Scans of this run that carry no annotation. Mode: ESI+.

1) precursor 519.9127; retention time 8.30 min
TOP [>50%]: [173.154, 231.196, 115.112]
HIGH [15-50%]: [233.174, 117.090, 214.155, 185.131, 289.236, 175.133, 243.176, 347.278, 510.892]
MID [4-15%]: [272.196, 269.718]

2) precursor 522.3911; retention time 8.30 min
TOP [>50%]: [522.385, 511.394, 510.890, 173.154]
HIGH [15-50%]: [513.368, 519.905, 519.406, 513.871, 520.409, 511.894, 243.176, 115.111, 231.196, 214.154]

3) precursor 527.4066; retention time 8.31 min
TOP [>50%]: [527.402, 518.891]
HIGH [15-50%]: [524.860, 524.359, 519.391, 525.366, 521.364]
MID [4-15%]: [521.867, 519.896, 520.391, 524.429, 133.087, 254.147, 173.154]

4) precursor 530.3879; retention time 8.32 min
TOP [>50%]: [527.902, 527.404, 530.381, 518.888]
HIGH [15-50%]: [519.388, 528.406, 521.365, 521.865, 519.894, 522.376]
MID [4-15%]: [155.099, 133.086, 392.752, 221.135]

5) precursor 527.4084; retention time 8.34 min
TOP [>50%]: [527.403, 518.889]
HIGH [15-50%]: [519.390, 521.370, 524.359, 519.892, 524.859]
MID [4-15%]: [133.088, 521.863, 273.254, 102.066, 525.359, 510.383, 522.374]

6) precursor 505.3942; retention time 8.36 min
TOP [>50%]: [505.390, 496.875, 497.380]
HIGH [15-50%]: [499.357, 499.854, 497.878]
MID [4-15%]: [370.732, 500.360, 503.370, 488.354, 498.374, 487.387, 371.230, 488.879]

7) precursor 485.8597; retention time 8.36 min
TOP [>50%]: [485.857, 477.343, 483.380]
HIGH [15-50%]: [477.846, 474.858, 483.874, 475.367, 476.367, 340.205, 475.869]
MID [4-15%]: [478.338, 466.348, 351.204, 362.205]

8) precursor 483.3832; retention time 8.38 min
TOP [>50%]: [474.864, 483.376, 477.339, 475.366, 481.365]
HIGH [15-50%]: [477.842, 475.866, 351.197]
MID [4-15%]: [348.719, 232.129, 133.089, 478.351, 466.391, 466.344]

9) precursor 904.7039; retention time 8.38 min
TOP [>50%]: [888.694, 133.084, 649.514, 888.651, 421.352, 484.384, 887.662, 901.616, 134.101, 141.109, 193.121, 212.160, 617.507, 303.234]

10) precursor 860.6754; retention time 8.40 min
TOP [>50%]: [860.664]
MID [4-15%]: [843.638, 233.169, 844.665, 844.631, 203.073, 299.231, 129.982, 327.201, 115.070, 194.128, 137.108]
LOW [<4%]: [269.709, 117.084]

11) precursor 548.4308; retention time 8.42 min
TOP [>50%]: [548.427, 539.914, 540.417]
HIGH [15-50%]: [540.914, 542.393, 542.893, 115.113]
MID [4-15%]: [173.151, 327.764, 231.197, 214.154, 270.220, 541.422, 117.091]

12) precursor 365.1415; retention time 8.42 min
TOP [>50%]: [109.104, 352.743, 149.027, 223.096, 277.096]

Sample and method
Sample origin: Homo sapiens
Acquired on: maXis
Preparation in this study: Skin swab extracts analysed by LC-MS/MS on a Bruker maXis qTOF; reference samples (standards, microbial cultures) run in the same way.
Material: skin swab
Data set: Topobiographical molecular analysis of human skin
